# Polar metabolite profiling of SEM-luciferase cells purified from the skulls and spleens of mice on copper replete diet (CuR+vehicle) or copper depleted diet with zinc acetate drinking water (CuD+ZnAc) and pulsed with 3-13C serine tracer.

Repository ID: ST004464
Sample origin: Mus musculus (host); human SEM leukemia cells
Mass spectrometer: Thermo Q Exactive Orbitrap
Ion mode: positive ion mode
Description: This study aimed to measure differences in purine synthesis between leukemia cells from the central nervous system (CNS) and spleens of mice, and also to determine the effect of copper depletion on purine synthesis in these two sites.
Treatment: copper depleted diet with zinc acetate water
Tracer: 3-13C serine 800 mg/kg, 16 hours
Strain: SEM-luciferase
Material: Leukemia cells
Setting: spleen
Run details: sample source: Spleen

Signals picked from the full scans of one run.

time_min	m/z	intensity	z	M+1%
8.79	136.112	1.3e5	-	-
8.81	198.052	4.0e5	-	-
8.81	409.055	3.2e5	-	-
8.81	448.079	3.1e5	-	-
8.81	242.072	2.5e5	-	-
8.81	438.196	2.3e5	-	-
8.81	444.283	1.9e5	-	-
8.81	205.189	1.8e5	-	-
8.81	307.053	1.6e5	-	-
8.81	142.086	1.5e5	-	-
8.81	424.341	1.5e5	-	-
8.83	196.060	4.4e5	-	-
8.83	219.992	2.1e5	-	-
8.83	247.160	1.9e5	-	-
8.83	388.235	1.8e5	-	-
8.83	584.112	1.8e5	-	-
8.83	283.165	1.8e5	-	-
8.83	124.039	1.6e5	-	-
8.83	124.999	1.6e5	-	-
8.83	262.995	1.6e5	-	-
8.83	305.075	1.3e5	-	-
8.83	187.180	1.2e5	-	-
8.85	236.973	3.8e5	-	-
8.85	400.284	2.8e5	-	-
8.85	210.194	2.7e5	-	-
8.85	819.098	2.6e5	-	-
8.85	89.107	1.9e5	-	-
8.85	321.066	1.9e5	-	-
8.85	723.480	1.9e5	-	-
8.85	259.106	1.6e5	-	-
8.85	335.078	1.5e5	-	-
8.85	533.353	1.4e5	-	-
8.85	204.042	1.3e5	-	-
8.85	323.094	1.3e5	-	-
8.85	200.183	1.3e5	-	-
8.85	77.027	1.3e5	-	-
8.87	92.046	6.0e5	-	-
8.87	355.052	5.1e5	-	-
8.87	74.023	4.9e5	-	-
8.87	214.069	2.5e5	-	-
8.87	157.060	2.5e5	-	-
8.87	382.023	1.7e5	-	-
8.87	310.099	1.7e5	-	-
8.87	70.065	1.6e5	-	-
8.87	101.115	1.6e5	-	-
8.87	232.038	1.5e5	-	-
8.87	329.034	1.3e5	-	-
8.87	429.363	1.1e5	-	-
8.89	96.044	2.5e5	-	-
8.89	198.084	2.4e5	-	-
8.89	345.090	1.8e5	-	-
8.89	121.044	1.7e5	-	-
8.89	322.063	1.6e5	-	-
8.89	353.308	1.5e5	-	-
8.89	328.096	1.5e5	-	-
8.89	200.102	1.4e5	-	-
8.89	362.044	1.3e5	-	-
8.91	178.008	2.6e5	-	-
8.91	73.076	2.0e5	-	-
8.91	180.065	1.8e5	-	-
8.91	209.152	1.8e5	-	-
8.91	198.075	1.7e5	-	-
8.91	143.081	1.2e5	-	-
8.93	298.028	2.6e5	-	-
8.93	518.223	2.6e5	-	-
8.93	570.096	2.5e5	-	-
8.93	115.086	2.4e5	-	-
8.93	302.008	2.1e5	-	-
8.93	367.972	2.0e5	-	-
8.93	522.008	1.7e5	-	-
8.93	345.063	1.3e5	-	-
8.93	245.188	1.3e5	-	-
8.95	475.019	5.1e5	-	-
8.95	156.149	2.1e5	-	-
8.95	368.980	1.9e5	-	-
8.96	542.991	2.6e5	-	-
8.96	411.355	1.5e5	-	-
8.96	577.380	1.3e5	-	-
8.96	734.536	1.2e5	-	-
8.98	298.085	4.3e5	-	-
8.98	460.052	3.8e5	-	-
8.98	309.068	3.4e5	-	-
8.98	472.101	3.3e5	-	-
8.98	261.053	1.6e5	-	-
8.98	186.148	1.4e5	-	-
8.98	160.096	1.1e5	-	-
8.98	436.083	1.1e5	-	-
8.98	370.149	1.0e5	-	-
9.00	394.057	1.4e5	-	-
9.02	549.000	1.7e5	-	-
9.02	576.970	1.6e5	-	-
9.02	669.037	1.6e5	-	-
9.04	859.044	4.3e5	1	42
9.04	438.070	1.8e5	-	-
9.04	413.371	1.6e5	-	-
9.04	196.096	1.5e5	-	-
9.04	482.121	1.5e5	-	-
9.04	256.221	1.2e5	-	-
9.04	259.106	1.2e5	-	-
9.04	514.088	1.1e5	-	-
9.06	392.948	4.5e5	-	-
9.06	182.164	4.4e5	-	-
9.06	862.047	3.9e5	1	73
9.06	193.008	3.4e5	-	-
9.06	195.002	3.1e5	-	-
9.06	270.140	2.4e5	-	-
9.06	468.360	1.8e5	-	-
9.08	556.987	3.1e5	-	-
9.08	463.063	2.5e5	-	-
9.08	574.973	2.5e5	-	-
9.08	407.060	2.4e5	-	-
9.08	734.960	2.3e5	-	-
9.08	538.044	1.6e5	-	-
9.08	203.061	1.1e5	-	-
9.10	732.961	2.8e5	-	-
9.10	336.126	2.4e5	-	-
9.10	528.988	2.2e5	-	-
9.10	389.052	2.2e5	-	-
9.10	435.194	2.1e5	-	-
9.10	547.004	2.1e5	-	-
9.10	356.968	2.0e5	-	-
9.10	150.112	1.7e5	-	-
9.10	242.170	1.5e5	-	-
9.10	570.983	1.4e5	-	-
9.10	665.430	1.3e5	-	-
9.10	194.084	1.3e5	-	-
9.10	401.049	1.2e5	-	-
9.12	428.360	4.7e5	-	-
9.12	98.984	3.9e5	-	-
9.12	568.987	3.1e5	-	-
9.12	394.943	2.9e5	-	-
9.12	526.992	2.7e5	-	-
9.12	750.952	2.6e5	-	-
9.12	730.964	2.6e5	-	-
9.12	396.941	2.1e5	-	-
9.12	752.948	2.0e5	-	-
9.12	754.946	1.9e5	-	-
9.12	716.975	1.8e5	-	-
9.12	736.958	1.7e5	-	-
9.12	442.338	1.6e5	-	-
9.12	472.310	1.3e5	-	-
9.12	184.065	1.3e5	-	-
9.14	329.047	3.6e5	-	-
9.14	448.022	2.4e5	-	-
9.14	379.088	1.9e5	-	-
9.14	533.354	1.5e5	-	-
9.14	506.224	1.4e5	-	-
9.16	410.352	5.6e5	-	-
9.16	320.047	3.9e5	-	-
9.16	273.991	2.6e5	-	-
9.16	140.010	2.0e5	-	-
9.16	272.010	1.4e5	-	-
9.16	473.235	1.1e5	-	-
9.16	242.207	9.4e4	-	-
9.18	272.994	2.2e5	-	-
9.18	442.094	1.9e5	-	-
9.18	290.018	1.7e5	-	-
9.18	199.143	1.3e5	-	-
9.19	431.047	3.1e5	-	-
9.19	370.149	1.7e5	-	-
9.19	294.105	1.6e5	-	-
9.19	131.085	1.6e5	-	-
9.19	150.127	1.5e5	-	-
9.19	109.101	1.3e5	-	-
9.21	428.115	2.4e5	-	-
9.21	351.135	1.6e5	-	-
9.21	158.117	1.2e5	-	-
9.23	205.080	5.7e5	-	-
9.23	216.044	5.6e5	-	-
9.23	412.368	5.4e5	-	-
9.23	273.008	1.5e5	-	-
9.23	309.029	1.4e5	-	-
9.23	142.086	1.2e5	-	-
9.23	224.125	1.2e5	-	-
9.23	165.018	1.1e5	-	-
9.25	445.357	5.3e5	-	-
9.25	371.978	3.4e5	-	-
9.25	312.103	2.3e5	-	-
9.25	174.127	1.5e5	-	-
9.25	140.070	1.3e5	-	-
9.25	709.482	1.2e5	-	-
9.25	146.081	1.1e5	-	-
9.25	244.148	1.0e5	-	-
9.27	293.071	5.7e5	-	-
9.27	270.094	3.2e5	-	-
9.27	293.110	3.0e5	-	-
9.27	131.117	2.0e5	-	-
9.27	379.008	1.9e5	-	-
9.27	321.066	1.8e5	-	-
9.29	350.995	4.3e5	-	-
9.29	301.041	4.3e5	-	-
9.29	844.408	3.5e5	-	-
9.29	489.332	1.3e5	-	-
9.29	203.061	1.2e5	-	-
9.31	293.074	5.0e5	-	-
9.31	226.068	1.4e5	-	-
9.31	157.060	1.3e5	-	-
9.33	245.107	4.6e5	-	-
9.33	320.095	3.6e5	-	-
9.33	114.066	2.1e5	-	-
9.33	415.062	1.8e5	-	-
9.33	86.060	1.8e5	-	-
9.33	267.076	1.4e5	-	-
9.33	366.281	1.2e5	-	-
9.33	132.101	1.2e5	-	-
9.35	212.041	4.9e5	-	-
9.35	116.107	4.7e5	-	-
9.35	118.122	4.4e5	-	-
9.35	178.070	2.9e5	-	-
9.35	144.986	2.7e5	-	-
9.35	156.028	2.5e5	-	-
9.35	129.065	2.4e5	-	-
9.35	270.975	2.0e5	-	-
9.35	845.411	1.8e5	-	-
9.35	329.034	1.5e5	-	-
9.35	208.168	1.5e5	-	-
9.35	353.308	1.5e5	-	-
9.35	269.203	1.4e5	-	-
9.35	124.999	1.4e5	-	-
9.35	143.044	1.4e5	-	-
9.35	429.363	1.4e5	-	-
9.35	248.071	1.4e5	-	-
9.35	289.239	1.4e5	-	-
9.35	112.075	1.4e5	-	-
9.35	120.044	1.4e5	-	-
9.35	112.095	1.3e5	-	-
9.35	114.110	1.3e5	-	-
9.35	230.171	1.3e5	-	-
9.35	267.188	1.1e5	-	-
9.35	248.995	1.1e5	-	-
9.37	158.044	4.3e5	-	-
9.37	625.082	2.8e5	-	-
9.37	132.076	2.3e5	-	-
9.37	325.099	2.3e5	-	-
9.37	641.999	2.1e5	-	-
9.37	71.939	2.0e5	-	-
9.37	260.045	1.6e5	-	-
9.37	164.055	1.6e5	-	-
9.37	337.073	1.5e5	-	-
9.37	403.096	1.4e5	-	-
9.37	317.034	1.4e5	-	-
9.37	215.014	1.3e5	-	-
9.37	184.081	1.1e5	-	-
9.37	299.150	1.0e5	-	-
9.39	141.018	4.2e5	-	-
9.39	291.059	2.4e5	-	-
9.39	345.026	1.3e5	-	-
9.39	358.351	1.3e5	-	-
9.41	323.094	2.2e5	-	-
9.41	135.080	1.2e5	-	-
9.41	160.096	1.2e5	-	-
9.41	234.093	1.2e5	-	-
9.41	277.046	1.0e5	-	-
9.43	138.054	5.9e5	-	-
9.43	186.075	5.2e5	-	-
9.43	307.054	4.8e5	-	-
9.43	322.063	4.6e5	-	-
9.43	236.994	4.5e5	-	-
9.43	384.058	4.4e5	-	-
9.43	319.063	4.3e5	-	-
9.43	340.071	3.7e5	-	-
9.43	324.079	3.7e5	-	-
9.43	129.018	3.6e5	-	-
9.43	156.987	3.4e5	-	-
9.43	275.079	3.4e5	-	-
9.43	360.133	3.3e5	-	-
9.43	381.060	3.0e5	-	-
9.43	451.024	3.0e5	-	-
9.43	445.072	2.5e5	-	-
9.43	214.089	2.5e5	-	-
9.43	266.079	2.2e5	-	-
9.43	271.037	2.0e5	-	-
9.43	303.071	2.0e5	-	-
9.43	422.995	1.7e5	-	-
9.43	73.076	1.5e5	-	-
9.43	249.102	1.5e5	-	-
9.43	468.989	1.5e5	-	-
9.43	411.355	1.4e5	-	-
9.43	189.086	1.4e5	-	-
9.43	386.143	1.4e5	-	-
9.43	103.058	1.4e5	-	-
9.43	347.081	1.3e5	-	-
9.43	220.078	1.3e5	-	-
9.43	391.029	1.3e5	-	-
9.43	472.311	1.3e5	-	-
9.43	259.106	1.2e5	-	-
9.43	217.079	1.2e5	-	-
9.43	255.058	1.2e5	-	-
9.43	236.072	1.2e5	-	-
9.44	325.063	5.6e5	-	-
9.44	289.045	5.2e5	-	-
9.44	131.033	5.2e5	-	-
9.44	424.066	3.5e5	-	-
9.44	343.107	2.9e5	-	-
9.44	404.988	2.6e5	-	-
9.44	235.052	2.5e5	-	-
9.44	190.107	2.5e5	-	-
9.44	232.038	2.5e5	-	-
9.44	128.034	2.3e5	-	-
9.44	182.080	2.3e5	-	-
9.44	239.062	2.1e5	-	-
9.44	447.049	2.1e5	-	-
9.44	386.073	2.0e5	-	-
9.44	113.023	1.8e5	-	-
9.44	373.055	1.7e5	-	-
9.44	206.064	1.7e5	-	-
9.44	215.064	1.6e5	-	-
9.44	752.484	1.6e5	-	-
9.44	134.117	1.6e5	-	-
9.44	491.003	1.6e5	-	-
9.44	253.061	1.5e5	-	-
9.44	190.971	1.3e5	-	-
9.44	158.081	1.3e5	-	-
9.44	301.055	1.3e5	-	-
9.44	451.094	1.2e5	-	-
9.46	433.014	3.2e5	-	-
9.46	427.063	2.4e5	-	-
9.46	304.055	2.0e5	-	-
9.46	306.070	1.5e5	-	-
9.46	405.078	1.4e5	-	-
9.46	173.055	1.4e5	-	-
9.46	295.102	1.2e5	-	-
9.46	426.101	1.2e5	-	-
9.46	444.109	1.2e5	-	-
9.48	296.086	4.5e5	-	-
9.48	260.069	2.3e5	-	-
9.48	368.063	1.9e5	-	-
9.48	450.981	1.3e5	-	-
9.50	381.024	4.9e5	-	-
9.50	335.083	1.9e5	-	-
9.50	615.121	1.7e5	-	-
9.50	168.068	1.2e5	-	-
9.50	401.048	1.0e5	-	-
9.52	350.055	4.9e5	-	-
9.52	366.054	4.5e5	1	26
9.52	390.045	2.3e5	-	-
9.52	363.016	2.0e5	-	-
9.52	196.096	1.7e5	-	-
9.52	388.126	1.6e5	-	-
9.52	318.066	1.4e5	-	-
9.52	391.066	1.3e5	-	-
9.52	489.332	1.2e5	-	-
9.52	233.061	1.2e5	-	-
9.52	449.064	1.1e5	-	-
9.52	283.069	1.0e5	-	-
9.54	123.080	1.1e5	-	-
9.54	246.055	1.0e5	-	-
9.56	245.036	2.6e5	-	-
9.56	202.070	1.1e5	-	-
9.58	143.039	1.2e5	-	-
9.58	251.035	1.1e5	-	-
9.60	214.030	2.0e5	-	-
9.60	291.073	9.7e4	-	-
9.62	277.094	2.4e5	-	-
9.62	484.077	1.2e5	-	-
9.62	356.263	8.2e4	-	-
9.64	597.966	2.1e5	-	-
9.64	277.130	2.1e5	-	-
9.64	429.038	1.8e5	-	-
9.64	468.361	1.5e5	-	-
9.64	185.183	1.1e5	-	-
9.64	282.123	1.1e5	-	-
9.64	289.239	9.2e4	-	-
9.64	250.045	8.9e4	-	-
9.66	490.044	3.3e5	-	-
9.66	375.071	2.7e5	-	-
9.66	261.053	1.1e5	-	-
9.66	165.113	1.0e5	-	-
9.66	148.096	1.0e5	-	-
9.66	436.317	9.9e4	-	-
9.68	358.081	5.2e5	-	-
9.68	146.165	3.9e5	-	-
9.68	246.979	2.0e5	-	-
9.68	220.001	1.6e5	-	-
9.68	204.048	1.5e5	-	-
9.68	353.308	1.3e5	-	-
9.68	118.090	9.6e4	-	-
9.68	210.183	8.1e4	-	-
9.69	234.072	2.4e5	-	-
9.69	252.987	2.1e5	-	-
9.69	393.990	2.1e5	-	-
9.69	120.966	1.9e5	-	-
9.69	442.338	1.4e5	-	-
9.69	332.047	1.4e5	-	-
9.69	389.051	1.4e5	-	-
9.69	665.431	1.2e5	-	-
9.69	109.101	9.6e4	-	-
9.69	274.967	8.2e4	-	-
9.69	366.282	7.8e4	-	-
9.71	209.001	5.2e5	-	-
9.71	326.995	1.5e5	-	-
9.71	210.074	1.3e5	-	-
9.71	614.450	1.3e5	-	-
9.71	189.178	1.2e5	-	-
9.71	403.063	1.2e5	-	-
9.71	331.040	1.0e5	-	-
9.71	242.207	1.0e5	-	-
9.71	285.060	1.0e5	-	-
9.71	224.974	9.7e4	-	-
9.73	205.033	3.6e5	-	-
